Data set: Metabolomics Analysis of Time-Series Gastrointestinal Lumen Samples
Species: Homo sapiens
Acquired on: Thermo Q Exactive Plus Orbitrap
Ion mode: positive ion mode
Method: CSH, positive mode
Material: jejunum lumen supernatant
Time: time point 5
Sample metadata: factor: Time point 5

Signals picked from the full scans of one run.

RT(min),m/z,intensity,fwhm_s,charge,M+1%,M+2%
3.40,214.064,1.2e5,5,-,-,-
3.40,135.102,6.0e5,2,-,-,-
3.40,436.329,3.2e5,7,1,17,-
3.40,187.058,1.9e5,16,-,-,-
3.41,142.004,3.5e5,144,-,-,-
3.41,278.894,1.8e5,11,-,-,-
3.41,217.106,1.2e5,9,-,-,-
3.41,252.047,1.1e5,4,-,-,-
3.41,608.879,1.0e5,5,-,-,-
3.42,214.071,2.6e5,6,-,-,-
3.42,395.390,1.0e5,3,-,-,-
3.43,456.858,1.2e5,3,-,-,-
3.44,414.870,1.3e5,10,-,-,-
3.44,173.079,1.2e5,4,-,-,-
3.45,701.621,2.4e5,2,-,-,-
3.45,198.197,1.3e5,4,-,-,-
3.45,606.470,1.1e5,2,-,-,-
3.45,183.194,1.0e5,2,-,-,-
3.46,346.882,1.5e5,8,-,-,-
3.46,180.160,1.4e5,3,-,-,-
3.46,237.077,1.0e5,5,-,-,-
3.47,214.065,1.6e5,2,-,-,-
3.47,214.119,1.3e5,2,-,-,-
3.47,210.059,1.1e5,3,-,-,-
3.49,214.145,5.1e5,6,-,-,-
3.49,121.029,4.9e5,1,-,-,-
3.50,449.339,6.7e5,5,1,19,-
3.50,261.150,3.9e5,2,-,-,-
3.50,123.099,1.8e5,3,-,-,-
3.50,123.102,1.2e5,3,-,-,-
3.51,819.521,4.4e5,2,1,52,-
3.51,481.255,3.8e5,3,-,-,-
3.51,454.294,3.3e5,2,-,-,-
3.51,209.082,2.6e5,2,-,-,-
3.51,637.371,2.2e5,2,-,-,-
3.51,191.071,2.2e5,2,-,-,-
3.51,549.243,1.8e5,3,-,-,-
3.51,200.883,1.7e5,2,-,-,-
3.52,214.071,2.6e5,42,-,-,-
3.53,783.577,3.9e5,2,1,62,-
3.53,214.064,1.5e5,9,-,-,-
3.53,549.418,1.3e5,1,-,-,-
3.54,388.343,6.1e5,2,1,24,-
3.54,458.422,4.1e5,2,-,-,-
3.54,472.438,2.7e5,2,1,19,-
3.54,159.027,1.2e5,12,-,-,-
3.55,131.163,5.4e5,17,-,-,-
3.55,151.097,2.2e5,81,-,-,-
3.55,444.406,9.8e4,2,-,-,-
3.55,214.113,1.7e5,5,-,-,-
3.55,398.899,1.1e5,11,-,-,-
3.55,381.300,9.8e4,2,-,-,-
3.56,447.433,4.2e5,3,1,33,-
3.56,405.385,3.9e5,2,1,33,-
3.56,461.448,3.0e5,3,1,29,-
3.56,658.445,1.5e5,3,-,-,-
3.57,180.160,1.2e5,10,-,-,-
3.57,164.931,1.1e5,6,-,-,-
3.58,395.315,3.1e5,2,1,15,-
3.58,198.197,1.3e5,3,-,-,-
3.58,183.195,1.0e5,2,-,-,-
3.58,198.177,2.7e5,9,-,-,-
3.60,472.904,2.0e5,13,-,-,-
3.60,580.436,1.3e5,3,-,-,-
3.60,664.513,1.2e5,2,-,-,-
3.60,414.870,1.2e5,8,-,-,-
3.61,490.427,1.4e5,3,-,-,-
3.61,466.887,1.6e5,4,-,-,-
3.62,534.874,1.1e5,10,-,-,-
3.62,122.097,1.1e5,3,-,-,-
3.62,258.151,1.1e5,7,-,-,-
3.63,214.145,5.6e5,4,-,-,-
3.63,131.163,4.9e5,5,-,-,-
3.63,626.351,1.3e5,4,-,-,-
3.63,158.035,1.2e5,5,-,-,-
3.64,225.210,1.4e5,12,-,-,-
3.64,284.911,1.2e5,2,-,-,-
3.64,424.898,1.9e5,12,-,-,-
3.64,449.324,1.6e5,3,-,-,-
3.64,538.388,1.6e5,3,-,-,-
3.64,252.047,1.3e5,4,-,-,-
3.64,431.240,1.0e5,6,-,-,-
3.66,198.197,1.4e5,7,-,-,-
3.66,608.879,1.3e5,7,-,-,-
3.66,693.533,1.1e5,3,-,-,-
3.66,159.027,1.1e5,11,-,-,-
3.66,232.115,1.0e5,62,-,-,-
3.67,144.983,1.1e5,2,-,-,-
3.68,540.891,1.5e5,12,-,-,-
3.68,214.066,1.3e5,6,-,-,-
3.68,214.116,1.1e5,3,-,-,-
3.69,407.351,3.7e5,3,1,31,-
3.69,430.427,3.0e5,2,1,35,-
3.69,488.874,1.5e5,7,-,-,-
3.69,213.229,1.3e5,6,-,-,-
3.69,987.692,1.3e5,3,1,94,-
3.69,196.219,1.0e5,4,-,-,-
3.69,422.883,1.0e5,6,-,-,-
3.70,239.225,1.2e5,6,-,-,-
3.71,217.106,1.3e5,11,-,-,-
3.71,624.450,1.3e5,2,-,-,-
3.71,430.915,4.2e5,25,-,-,-
3.71,312.327,2.3e5,3,-,-,-
3.72,450.342,1.4e5,3,-,-,-
3.73,210.059,1.2e5,2,-,-,-
3.74,180.160,1.5e5,2,-,-,-
3.74,372.321,1.3e5,7,-,-,-
3.74,451.363,1.2e5,3,-,-,-
3.75,393.291,7.0e5,14,1,11,-
3.75,214.148,6.8e5,14,-,-,-
3.75,236.168,4.8e5,4,-,-,-
3.75,140.069,3.9e5,3,-,-,-
3.75,576.419,3.8e5,2,-,-,-
3.75,489.314,3.5e5,2,1,40,-
3.75,142.004,3.5e5,22,-,-,-
3.75,534.373,3.4e5,2,-,-,-
3.75,320.257,3.3e5,9,1,13,-
3.75,590.436,3.1e5,2,1,41,-
3.75,481.286,2.7e5,3,-,-,-
3.75,532.393,2.4e5,2,-,-,-
3.75,425.448,2.2e5,3,-,-,-
3.75,376.299,2.1e5,4,-,-,-
3.75,210.111,2.0e5,2,-,-,-
3.75,196.181,1.9e5,17,-,-,-
3.75,506.342,1.8e5,2,-,-,-
3.75,218.921,1.8e5,17,-,-,-
3.75,459.202,1.6e5,3,-,-,-
3.75,727.564,1.6e5,3,-,-,-
3.75,294.244,1.2e5,4,-,-,-
3.75,481.255,1.2e5,3,-,-,-
3.75,352.247,1.1e5,2,-,-,-
3.75,281.268,1.0e5,3,-,-,-
3.75,614.411,9.8e4,6,-,-,-
3.75,675.679,7.1e5,2,1,58,-
3.75,382.380,5.8e5,3,1,19,-
3.75,214.150,5.0e5,5,-,-,-
3.75,142.997,2.6e5,73,-,-,-
3.75,241.174,2.1e5,4,-,-,-
3.75,396.396,1.7e5,2,-,-,-
3.75,439.464,1.7e5,3,-,-,-
3.75,298.275,1.6e5,5,-,-,-
3.75,359.328,1.6e5,5,-,-,-
3.75,297.291,1.5e5,8,-,-,-
3.76,336.252,2.1e5,5,-,-,-
3.76,315.211,1.4e5,5,-,-,-
3.76,312.254,1.2e5,3,-,-,-
3.77,216.923,4.9e5,50,-,-,-
3.77,158.965,2.9e5,48,-,-,-
3.77,702.216,2.2e5,3,1,65,62
3.77,341.318,1.9e5,7,-,-,-
3.77,722.555,1.3e5,4,-,-,-
3.77,152.948,9.7e4,4,-,-,-
3.78,449.339,3.4e5,7,-,-,-
3.79,214.032,6.2e5,8,-,-,-
3.79,419.351,4.7e5,3,1,25,-
3.79,442.427,4.2e5,3,-,-,-
3.79,750.603,1.5e5,3,-,-,-
3.79,319.337,1.3e5,2,-,-,-
3.80,144.175,1.1e5,5,-,-,-
3.81,803.547,4.8e5,9,1,61,-
3.81,294.940,2.0e5,33,-,-,-
3.81,374.343,1.5e5,2,-,-,-
3.82,215.106,1.0e5,5,-,-,-
3.82,444.406,1.0e5,4,-,-,-
3.83,214.035,5.0e5,3,-,-,-
3.83,420.887,2.4e5,33,-,-,-
3.83,414.870,1.4e5,3,-,-,-
3.83,199.183,1.1e5,14,-,-,-
3.84,198.177,2.6e5,10,-,-,-
3.84,198.197,1.3e5,4,-,-,-
3.85,732.519,1.7e5,4,-,-,-
3.85,220.052,1.5e5,5,-,-,-
3.85,992.743,1.2e5,3,1,74,-
3.85,158.020,1.1e5,6,-,-,-
3.85,508.459,1.0e5,2,-,-,-
3.86,135.102,7.0e5,30,-,-,-
3.86,710.538,5.0e5,3,1,60,18
3.86,727.564,2.3e5,2,-,-,-
3.86,754.501,1.2e5,2,-,-,-
3.86,383.366,1.0e5,2,-,-,-
3.86,997.698,9.9e4,4,-,-,-
3.87,585.415,4.1e5,3,1,43,-
3.87,740.525,3.0e5,3,1,63,-
3.87,603.467,2.0e5,2,-,-,-
3.87,547.404,1.8e5,2,-,-,-
3.88,502.346,2.9e5,2,1,29,-
3.88,589.452,2.2e5,2,-,-,-
3.88,214.117,1.7e5,13,-,-,-
3.89,1011.620,1.2e5,2,-,-,-
3.90,520.438,3.1e5,11,1,35,-
3.90,196.180,1.6e5,6,-,-,-
3.91,597.415,4.4e5,3,1,35,-
3.91,506.422,4.3e5,11,-,-,-
3.91,214.068,2.1e5,5,-,-,-
3.91,457.273,1.6e5,7,-,-,-
3.91,463.355,1.1e5,5,-,-,-
3.93,488.874,1.4e5,17,-,-,-
3.93,131.163,5.6e5,15,-,-,-
3.93,444.458,4.0e5,3,1,45,-
3.93,420.406,1.2e5,2,-,-,-
3.93,460.365,1.2e5,3,-,-,-
3.94,420.320,3.0e5,11,-,-,-
3.94,346.882,1.5e5,7,-,-,-
3.94,507.425,1.3e5,8,-,-,-
3.96,214.144,4.0e5,4,-,-,-
3.96,215.106,1.1e5,5,-,-,-
3.96,214.148,6.6e5,13,-,-,-
3.96,173.079,1.3e5,6,-,-,-
3.96,158.035,1.2e5,9,-,-,-
3.96,130.162,1.0e5,8,-,-,-
3.97,214.075,5.0e5,85,-,-,-
3.97,804.549,1.6e5,6,-,-,-
3.97,831.578,1.5e5,2,-,-,-
3.97,198.196,1.4e5,10,-,-,-
3.98,472.904,2.0e5,18,-,-,-
3.98,225.210,1.7e5,31,-,-,-
3.98,424.898,1.4e5,17,-,-,-
3.98,466.887,1.4e5,11,-,-,-
3.98,164.931,1.2e5,13,-,-,-
3.98,260.152,9.8e4,4,-,-,-
3.99,135.102,6.4e5,7,-,-,-
3.99,288.923,5.2e5,62,-,-,-
3.99,220.935,2.3e5,49,-,-,-
3.99,258.151,1.2e5,9,-,-,-
4.00,214.144,3.8e5,4,-,-,-
4.00,196.162,1.4e5,12,-,-,-
4.00,252.047,1.4e5,11,-,-,-
4.00,142.160,1.1e5,7,-,-,-
4.01,352.899,2.2e5,33,-,-,-
4.01,534.874,1.4e5,11,-,-,-
4.01,608.879,1.3e5,6,-,-,-
4.01,158.020,1.0e5,5,-,-,-
4.02,962.675,2.7e5,3,1,60,-
4.02,778.541,1.1e5,2,-,-,-
4.02,196.222,9.9e4,15,-,-,-
4.03,362.928,4.4e5,94,-,-,-
4.03,241.228,9.9e4,3,-,-,-
4.05,242.122,2.2e5,102,-,-,-
4.05,180.103,1.4e5,23,-,-,-
4.06,729.579,1.2e5,2,1,34,-
4.07,142.004,3.1e5,8,-,-,-
4.07,615.405,2.3e5,5,1,38,-
4.07,989.709,1.3e5,2,-,-,-
4.07,1175.873,7.0e5,3,1,72,40
4.07,667.418,6.3e5,4,1,33,6
4.07,214.030,5.7e5,3,-,-,-
4.07,196.181,1.9e5,17,-,-,-
4.07,573.490,1.7e5,2,1,24,-
4.07,158.035,1.5e5,5,-,-,-
4.07,198.197,1.5e5,6,-,-,-
4.07,215.106,1.3e5,5,-,-,-
4.07,141.139,1.0e5,5,-,-,-
4.08,475.464,6.1e5,3,1,31,-
4.08,433.417,4.8e5,3,1,40,-
4.08,489.480,4.6e5,3,1,32,-
4.08,850.547,1.5e5,3,1,72,-
4.08,214.064,1.2e5,11,-,-,-
4.09,135.102,6.6e5,6,-,-,-
4.10,876.564,1.4e5,3,-,-,-
4.10,196.119,1.0e5,4,-,-,-
4.11,139.123,5.7e5,33,-,-,-
4.11,366.374,3.7e5,12,-,-,-
4.11,214.958,2.0e5,8,-,-,-
4.11,213.228,1.9e5,8,-,-,-
4.11,436.329,1.8e5,10,-,-,-
4.11,752.525,1.7e5,4,1,48,-
4.11,990.713,1.5e5,2,-,-,-
4.11,599.506,1.1e5,3,-,-,-
4.12,352.899,2.6e5,13,-,-,-
4.12,122.097,1.0e5,10,-,-,-
4.12,334.237,9.8e4,3,-,-,-
4.13,716.525,1.8e5,4,-,-,-
4.13,608.468,1.7e5,4,1,47,-
4.13,239.226,1.5e5,5,-,-,-
4.13,598.851,1.1e5,4,-,-,-
4.13,198.197,1.2e5,5,-,-,-
4.14,214.151,5.7e5,9,-,-,-
4.15,562.405,3.5e5,3,1,37,-
4.15,604.451,3.4e5,3,1,38,-
4.15,214.110,2.9e5,34,-,-,-
4.15,346.882,1.6e5,13,-,-,-
4.16,517.346,3.6e5,3,1,41,-
4.16,618.467,3.1e5,3,1,32,-
4.16,539.328,1.0e5,3,-,-,-
4.16,124.087,1.1e5,5,-,-,-
4.17,135.102,6.6e5,11,-,-,-
4.17,712.554,5.0e5,3,1,46,16
4.17,729.580,1.9e5,3,1,24,-
4.18,734.536,1.4e5,3,-,-,-
4.18,756.518,1.1e5,2,-,-,-
4.18,694.542,1.1e5,3,-,-,-
4.19,778.541,2.3e5,4,1,53,-
4.19,424.898,1.8e5,10,-,-,-
4.19,436.329,1.6e5,7,-,-,-
4.19,178.123,1.3e5,11,-,-,-
4.19,164.137,1.1e5,8,-,-,-
4.19,252.047,1.7e5,11,-,-,-
4.20,140.998,9.8e4,8,-,-,-
4.21,675.546,4.2e5,4,1,34,-
4.21,776.235,1.6e5,4,-,-,-
4.22,710.520,2.8e5,4,1,51,-
4.22,742.542,2.3e5,4,1,60,-
4.22,688.539,2.1e5,4,1,41,-
4.22,214.068,2.0e5,3,-,-,-
4.22,566.420,1.5e5,3,-,-,-
4.22,414.870,1.3e5,9,-,-,-
4.23,214.036,4.7e5,2,-,-,-
4.23,214.117,1.6e5,3,-,-,-
4.23,164.931,1.1e5,4,-,-,-
4.25,488.874,1.6e5,13,-,-,-
4.25,356.911,2.7e5,14,-,-,-
4.25,318.242,2.3e5,14,-,-,-
4.25,214.113,1.9e5,3,-,-,-
4.25,278.894,1.8e5,14,-,-,-
4.25,198.197,1.3e5,11,-,-,-
4.25,211.194,1.2e5,6,-,-,-
4.25,728.525,1.2e5,4,1,72,-
4.25,524.846,1.0e5,4,-,-,-
4.26,806.558,5.3e5,3,1,39,-
4.26,420.887,2.4e5,14,-,-,-
4.26,540.891,2.0e5,13,-,-,-
4.26,196.181,1.7e5,25,-,-,-
4.26,217.106,1.6e5,5,-,-,-
4.26,398.899,1.3e5,8,-,-,-
4.26,173.079,1.2e5,11,-,-,-
4.26,158.035,1.1e5,4,-,-,-
4.27,803.547,2.7e5,8,-,-,-
4.27,140.069,1.2e5,3,-,-,-
4.27,258.151,1.1e5,12,-,-,-
4.27,614.411,1.0e5,9,-,-,-
4.27,215.106,1.0e5,8,-,-,-
4.28,430.915,4.0e5,15,-,-,-
4.28,466.887,1.5e5,7,-,-,-
4.28,534.875,1.2e5,12,-,-,-
4.29,198.177,2.9e5,30,-,-,-
4.30,804.556,5.3e5,4,-,-,-
4.30,210.059,1.3e5,3,-,-,-
4.31,158.035,1.1e5,2,-,-,-
4.32,416.375,1.1e5,11,-,-,-
4.32,214.150,6.2e5,4,-,-,-
4.32,609.331,1.5e5,4,-,-,-
4.33,214.032,6.5e5,8,-,-,-
4.33,778.541,3.6e5,4,1,51,-
4.33,350.255,2.2e5,6,-,-,-
4.33,301.196,1.9e5,32,-,-,-
4.33,701.561,1.9e5,5,1,51,-
4.33,678.509,1.5e5,3,-,-,-
4.33,541.344,1.0e5,3,-,-,-
4.34,422.328,1.7e5,8,-,-,-
4.34,494.413,1.6e5,8,-,-,-
4.34,159.027,1.1e5,39,-,-,-
4.35,537.331,3.7e5,4,1,39,-
4.35,530.480,3.7e5,3,1,34,-
4.35,615.348,3.4e5,4,-,-,-
4.35,807.560,1.5e5,2,-,-,-
4.35,752.540,1.4e5,2,-,-,-
4.35,298.275,1.3e5,5,-,-,-
4.35,158.020,1.2e5,7,-,-,-
4.35,447.348,6.6e5,15,1,31,-
4.35,869.652,6.0e5,5,1,62,20
4.35,480.394,2.6e5,5,-,-,-
4.35,465.379,2.5e5,5,-,-,-
4.35,472.474,2.3e5,3,-,-,-
4.35,449.398,1.6e5,2,-,-,-
4.35,535.457,1.6e5,2,-,-,-
4.35,710.494,1.3e5,2,-,-,-
4.35,802.539,1.2e5,2,-,-,-
4.35,304.177,9.9e4,3,-,-,-
4.36,732.565,3.7e5,3,1,47,-
4.36,534.454,2.6e5,11,-,-,-
4.36,766.543,1.4e5,3,1,33,-
4.36,302.307,1.0e5,4,-,-,-
4.36,549.473,9.9e4,3,-,-,-
4.37,187.058,1.9e5,69,-,-,-
4.38,214.071,2.5e5,14,-,-,-
4.38,214.113,2.1e5,4,-,-,-
4.38,294.940,1.7e5,16,-,-,-
4.38,469.367,9.9e4,3,-,-,-
4.39,420.887,2.2e5,30,-,-,-
4.39,352.899,2.0e5,16,-,-,-
4.39,534.874,1.4e5,3,-,-,-
4.39,466.887,1.1e5,4,-,-,-
4.39,196.220,1.0e5,9,-,-,-
4.39,472.438,3.9e5,4,1,33,-
4.39,449.362,3.1e5,3,-,-,-
4.39,427.380,2.7e5,3,1,45,-
4.39,444.407,2.5e5,3,1,38,-
4.39,198.196,1.1e5,4,-,-,-
4.40,390.338,5.6e5,3,1,29,-
4.40,435.396,3.7e5,3,1,23,-
4.40,857.519,3.5e5,3,1,53,-
4.40,514.485,1.3e5,2,-,-,-
4.41,431.354,7.3e5,3,1,33,-
4.41,575.505,6.7e5,3,1,37,13
4.41,852.564,6.3e5,3,1,56,19
4.41,804.556,6.1e5,6,1,56,-
4.41,704.525,3.5e5,5,1,49,-
4.41,835.536,3.4e5,4,1,40,-
4.41,879.500,3.2e5,3,1,43,-
4.41,518.459,3.1e5,3,1,33,-
